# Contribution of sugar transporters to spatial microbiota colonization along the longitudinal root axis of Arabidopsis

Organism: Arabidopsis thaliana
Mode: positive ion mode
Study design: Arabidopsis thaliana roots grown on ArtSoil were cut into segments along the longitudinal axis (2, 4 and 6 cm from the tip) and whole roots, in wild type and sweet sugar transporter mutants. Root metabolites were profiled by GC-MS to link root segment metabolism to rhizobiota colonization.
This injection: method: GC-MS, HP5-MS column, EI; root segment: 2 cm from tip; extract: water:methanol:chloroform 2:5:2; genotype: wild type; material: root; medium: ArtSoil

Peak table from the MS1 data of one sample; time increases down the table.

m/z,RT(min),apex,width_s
305.134,13.80,2.3e3,2
218.083,13.82,2.4e3,3
204.094,13.85,7.1e3,2
191.086,13.85,5.3e3,3
66.020,13.87,3.0e3,48
333.124,13.87,9.0e3,1
292.127,13.87,6.1e3,2
117.068,13.87,5.2e3,3
218.079,13.88,3.6e3,7
217.071,13.88,1.8e4,18
133.012,13.88,1.2e4,2
133.043,13.88,9.1e3,2
229.102,13.88,6.3e3,2
163.093,13.88,3.7e3,2
215.059,13.88,2.8e3,2
232.088,13.88,2.8e3,3
189.072,13.88,2.7e3,1
421.162,13.88,2.1e3,2
157.058,13.88,2.1e3,1
331.111,13.88,2.1e3,2
221.079,13.89,1.7e4,2
305.133,13.89,1.7e4,2
131.033,13.89,1.3e4,3
129.069,13.89,1.2e4,2
67.017,13.89,9.6e3,2
285.054,13.89,8.7e3,2
231.084,13.89,8.5e3,2
303.118,13.89,7.3e3,2
143.048,13.89,6.7e3,2
301.085,13.89,5.3e3,2
319.146,13.89,4.8e3,2
185.054,13.89,4.6e3,2
437.161,13.89,4.1e3,2
213.024,13.89,4.1e3,2
72.038,13.89,3.9e3,2
99.026,13.89,3.6e3,2
245.095,13.89,3.2e3,2
117.030,13.89,2.9e3,3
130.066,13.89,2.8e3,1
151.038,13.89,2.8e3,2
134.037,13.89,2.7e3,2
132.033,13.89,2.4e3,3
141.035,13.89,2.2e3,2
287.045,13.89,2.2e3,2
150.047,13.89,4.6e3,2
115.054,13.89,3.3e3,2
189.075,13.89,2.4e3,3
223.076,13.89,2.1e3,2
237.090,13.90,2.5e3,2
105.031,13.90,4.6e3,2
130.050,13.95,2.4e3,1
160.111,13.95,2.1e3,2
129.035,13.96,1.2e4,2
258.217,13.96,4.7e3,2
145.064,13.96,2.9e3,2
204.095,13.96,2.9e3,4
146.078,13.96,2.2e3,28
174.107,13.96,3.0e3,2
217.087,13.97,1.3e4,1
118.074,13.98,6.2e3,2
209.127,13.98,4.1e3,2
224.150,13.98,3.4e3,2
189.075,13.98,2.0e3,4
218.106,13.98,6.8e3,1
191.088,13.98,4.9e3,3
203.086,13.99,2.1e3,2
129.067,13.99,2.0e3,2
333.129,13.99,5.8e3,2
292.126,13.99,5.7e3,2
117.069,13.99,5.7e3,2
305.134,13.99,2.5e3,3
217.072,14.02,1.0e4,2
217.072,14.03,8.7e3,6
428.181,14.05,2.3e3,1
101.037,14.07,2.3e3,2
84.028,14.07,2.3e3,2
129.067,14.07,2.0e3,3
245.099,14.07,2.0e3,2
173.061,14.07,1.0e4,2
172.093,14.07,6.0e3,2
117.067,14.07,3.2e3,2
73.122,14.07,3.2e3,3
245.095,14.07,2.1e3,2
89.040,14.08,8.5e3,2
141.021,14.08,2.8e3,2
157.064,14.08,2.2e3,2
281.044,14.12,2.0e3,5
146.075,14.14,4.0e3,2
379.166,14.14,2.0e3,2
247.097,14.15,5.4e3,2
232.082,14.15,4.2e3,2
61.011,14.15,3.4e3,3
406.145,14.15,2.6e3,2
221.082,14.15,2.3e3,2
132.038,14.15,2.3e3,3
91.051,14.15,2.2e3,3
145.062,14.15,2.0e3,2
89.040,14.16,1.6e4,2
231.082,14.16,1.4e4,2
246.100,14.16,1.2e4,2
117.035,14.16,1.2e4,2
133.012,14.16,8.1e3,2
133.050,14.16,7.6e3,2
101.039,14.16,6.2e3,2
130.044,14.16,5.4e3,2
113.039,14.16,5.0e3,2
191.086,14.16,4.8e3,3
176.036,14.16,4.8e3,2
103.054,14.16,4.6e3,2
288.103,14.16,4.0e3,2
156.056,14.16,3.2e3,2
257.092,14.16,3.2e3,3
72.037,14.16,3.1e3,2
258.079,14.16,2.7e3,2
230.085,14.16,2.7e3,1
99.025,14.16,2.7e3,2
422.137,14.16,2.4e3,2
205.101,14.16,2.4e3,2
145.065,14.16,2.3e3,2
188.089,14.16,2.3e3,3
102.036,14.16,2.2e3,2
214.086,14.16,2.2e3,1
85.042,14.16,2.0e3,2
143.049,14.16,7.7e3,2
189.074,14.16,5.8e3,2
204.095,14.16,4.1e3,3
172.092,14.16,3.6e3,2
264.103,14.16,3.1e3,2
205.099,14.16,2.6e3,3
150.047,14.16,2.3e3,4
272.105,14.16,2.2e3,2
378.150,14.16,2.1e3,2
332.100,14.16,2.0e3,2
290.116,14.16,1.1e4,2
116.051,14.16,2.1e3,3
361.159,14.17,3.6e3,2
110.020,14.17,2.8e3,2
217.085,14.19,5.4e3,2
275.107,14.20,2.5e3,2
264.103,14.24,3.1e3,2
131.068,14.25,2.4e3,2
129.035,14.26,2.6e3,2
207.028,14.27,1.1e4,2
281.044,14.27,1.1e4,2
295.096,14.27,9.0e3,2
369.113,14.27,5.0e3,2
355.061,14.27,3.2e3,2
341.009,14.27,3.0e3,2
133.037,14.27,2.3e3,2
370.115,14.27,2.1e3,2
217.093,14.28,6.4e3,1
117.035,14.28,6.1e3,2
299.232,14.29,2.1e3,2
345.164,14.29,2.5e3,2
130.057,14.30,3.3e3,4
228.102,14.30,1.3e4,2
129.053,14.30,9.5e3,2
213.079,14.30,6.3e3,2
130.060,14.30,4.1e3,1
126.013,14.35,2.3e3,13
133.012,14.35,9.3e3,2
319.141,14.35,8.6e3,1
133.044,14.35,8.4e3,2
78.025,14.35,7.5e3,33
231.089,14.35,5.0e3,2
347.139,14.35,4.0e3,1
229.099,14.35,3.5e3,2
171.075,14.35,3.2e3,2
103.017,14.35,2.9e3,2
163.057,14.35,2.5e3,2
291.119,14.35,2.5e3,2
101.033,14.35,2.5e3,3
314.112,14.35,2.4e3,1
118.038,14.35,2.0e3,2
169.064,14.36,1.8e4,2
243.114,14.36,1.7e4,1
129.034,14.36,1.5e4,2
271.111,14.36,1.2e4,1
333.163,14.36,1.1e4,1
117.034,14.36,1.1e4,2
319.145,14.36,9.3e3,2
228.062,14.36,9.1e3,1
331.151,14.36,9.1e3,1
143.050,14.36,7.9e3,2
467.201,14.36,7.4e3,1
317.132,14.36,7.3e3,1
345.129,14.36,7.2e3,2
450.199,14.36,6.8e3,2
203.086,14.36,6.7e3,2
305.133,14.36,6.2e3,2
172.077,14.36,5.3e3,2
69.028,14.36,5.0e3,1
221.080,14.36,4.7e3,2
130.060,14.36,4.6e3,1
170.069,14.36,4.5e3,1
81.032,14.36,4.4e3,2
127.024,14.36,4.2e3,6
435.176,14.36,4.1e3,1
259.110,14.36,4.1e3,1
155.052,14.36,3.9e3,2
451.200,14.36,3.8e3,2
184.037,14.36,3.6e3,1
101.037,14.36,3.4e3,2
254.075,14.36,3.4e3,1
113.038,14.36,3.2e3,2
306.137,14.36,3.1e3,2
344.125,14.36,3.1e3,1
150.047,14.36,3.0e3,2
233.095,14.36,3.0e3,2
318.137,14.36,2.9e3,1
562.196,14.36,2.9e3,2
226.046,14.36,2.7e3,1
151.036,14.36,2.7e3,1
215.086,14.36,2.6e3,2
273.103,14.36,2.4e3,1
452.198,14.36,2.2e3,2
241.072,14.36,6.2e3,2
134.041,14.36,5.4e3,2
257.095,14.36,5.3e3,2
245.098,14.36,4.8e3,3
332.153,14.36,4.6e3,1
232.089,14.36,3.9e3,2
242.094,14.36,2.8e3,2
255.083,14.36,2.4e3,2
307.143,14.37,2.0e3,1
173.060,14.37,1.2e4,2
157.028,14.38,8.9e3,1
316.095,14.38,7.2e3,2
157.060,14.38,6.8e3,1
201.092,14.41,2.6e3,2
335.163,14.41,2.0e3,2
364.169,14.41,8.1e3,2
277.139,14.41,8.0e3,2
133.048,14.41,4.6e3,2
173.082,14.41,3.8e3,1
172.092,14.41,2.8e3,2
292.125,14.46,1.0e4,2
365.156,14.46,3.4e3,2
306.135,14.46,3.0e3,2
205.101,14.46,1.4e4,2
275.106,14.46,1.3e4,2
247.109,14.46,9.1e3,2
305.133,14.46,7.9e3,2
219.104,14.46,6.6e3,2
220.092,14.46,5.6e3,2
299.231,14.46,4.4e3,2
345.126,14.46,2.1e3,1
113.027,14.46,2.1e3,2
117.036,14.47,1.5e4,2
319.146,14.47,7.6e3,2
204.093,14.47,7.3e3,2
221.082,14.47,3.7e3,3
435.168,14.47,3.1e3,2
375.146,14.47,2.8e3,2
206.100,14.47,2.7e3,3
248.109,14.47,2.4e3,2
169.063,14.47,2.4e3,2
133.043,14.47,1.0e4,2
72.037,14.47,7.1e3,2
246.100,14.47,6.9e3,2
191.086,14.47,6.8e3,2
374.153,14.47,6.4e3,2
89.039,14.47,5.2e3,3
242.081,14.47,5.0e3,2
71.988,14.47,5.0e3,2
200.062,14.47,4.3e3,2
143.053,14.47,4.2e3,2
102.039,14.47,4.2e3,1
115.062,14.47,4.1e3,1
175.058,14.47,3.6e3,2
61.010,14.47,3.5e3,3
230.103,14.47,3.1e3,2
199.066,14.47,2.7e3,1
361.124,14.47,2.6e3,1
285.090,14.47,2.5e3,2
289.128,14.47,2.1e3,1
228.063,14.47,2.1e3,2
141.047,14.47,2.0e3,1
214.078,14.47,2.0e3,1
131.035,14.47,1.8e4,2
130.048,14.47,1.7e4,1
356.141,14.47,1.6e4,1
330.138,14.47,1.6e4,1
173.063,14.47,1.5e4,2
258.102,14.47,1.3e4,1
172.083,14.47,1.1e4,2
174.065,14.47,1.0e4,1
132.031,14.47,9.8e3,1
99.035,14.47,9.5e3,2
190.085,14.47,9.2e3,2
260.108,14.47,9.2e3,2
315.116,14.47,6.8e3,1
374.150,14.47,6.3e3,2
101.046,14.47,5.8e3,1
257.095,14.47,5.3e3,1
159.054,14.47,5.0e3,1
75.103,14.47,4.6e3,98
158.048,14.47,4.5e3,1
288.128,14.47,4.3e3,2
86.039,14.47,4.1e3,1
215.088,14.47,3.9e3,2
84.026,14.47,3.8e3,2
231.095,14.47,3.5e3,1
150.048,14.47,3.4e3,2
69.973,14.47,3.1e3,2
314.110,14.47,3.1e3,2
302.141,14.47,3.0e3,1
134.040,14.47,2.7e3,3
91.053,14.47,2.4e3,3
303.123,14.47,2.3e3,1
115.001,14.47,2.2e3,2
186.088,14.47,2.1e3,1
272.099,14.47,2.1e3,2
86.004,14.47,2.1e3,2
329.132,14.48,3.3e3,2
103.055,14.49,1.6e4,3
277.138,14.49,6.1e3,2
364.168,14.49,6.1e3,2
503.204,14.51,7.7e3,2
403.184,14.51,6.9e3,2
127.022,14.51,2.8e3,4
431.174,14.51,2.5e3,2
130.054,14.52,2.2e3,2
160.075,14.53,2.3e3,2
299.232,14.53,5.1e3,2
303.111,14.55,2.1e3,1
236.065,14.55,2.5e3,2
229.101,14.55,2.4e3,2
482.169,14.55,2.2e3,2
231.086,14.55,2.3e3,2
206.094,14.56,4.9e3,2
379.200,14.56,2.2e3,2
219.099,14.56,2.1e3,2
432.186,14.61,3.0e3,2
318.140,14.61,8.2e3,2
265.103,14.61,2.4e3,2
216.083,14.62,8.8e3,2
232.110,14.62,5.9e3,2
365.172,14.62,3.8e3,2
278.138,14.62,3.6e3,2
323.146,14.62,3.2e3,2
134.044,14.62,3.2e3,2
91.052,14.62,3.0e3,3
302.133,14.62,3.0e3,2
175.056,14.62,2.9e3,2
102.039,14.62,2.6e3,2
128.052,14.62,2.2e3,2
333.138,14.62,2.2e3,3
276.131,14.62,2.1e3,2
169.064,14.62,2.1e3,2
279.136,14.62,2.0e3,2
133.050,14.63,1.8e4,2
201.098,14.63,1.7e4,2
291.118,14.63,1.6e4,2
191.085,14.63,1.6e4,2
105.070,14.63,1.5e4,2
131.034,14.63,1.5e4,2
130.068,14.63,1.4e4,2
133.010,14.63,1.3e4,2
307.146,14.63,1.0e4,2
274.121,14.63,9.3e3,2
364.168,14.63,8.4e3,1
221.079,14.63,7.9e3,3
306.136,14.63,6.7e3,2
143.049,14.63,6.6e3,2
233.117,14.63,6.5e3,2
374.153,14.63,6.1e3,2
100.054,14.63,5.8e3,2
262.121,14.63,5.4e3,2
232.108,14.63,5.3e3,2
244.110,14.63,4.9e3,2
343.135,14.63,4.9e3,2
269.117,14.63,4.7e3,2
376.165,14.63,4.3e3,2
203.091,14.63,4.1e3,2
101.039,14.63,3.8e3,2
151.037,14.63,3.6e3,2
464.200,14.63,3.2e3,2
275.124,14.63,3.1e3,2
466.213,14.63,3.1e3,2
175.053,14.63,3.1e3,2
173.081,14.63,2.7e3,2
127.051,14.63,2.6e3,2
142.063,14.63,2.6e3,2
332.147,14.63,2.5e3,2
345.140,14.63,2.4e3,2
115.044,14.63,2.4e3,2
245.104,14.63,2.3e3,2
145.055,14.63,2.3e3,2
358.156,14.63,2.2e3,2
270.119,14.63,2.0e3,2
331.144,14.63,2.0e3,2
277.138,14.63,1.3e4,2
83.047,14.63,8.5e3,2
150.048,14.63,5.7e3,2
172.091,14.63,4.6e3,2
300.135,14.63,4.6e3,2
114.035,14.63,3.9e3,2
344.142,14.63,3.8e3,2
234.102,14.63,3.2e3,1
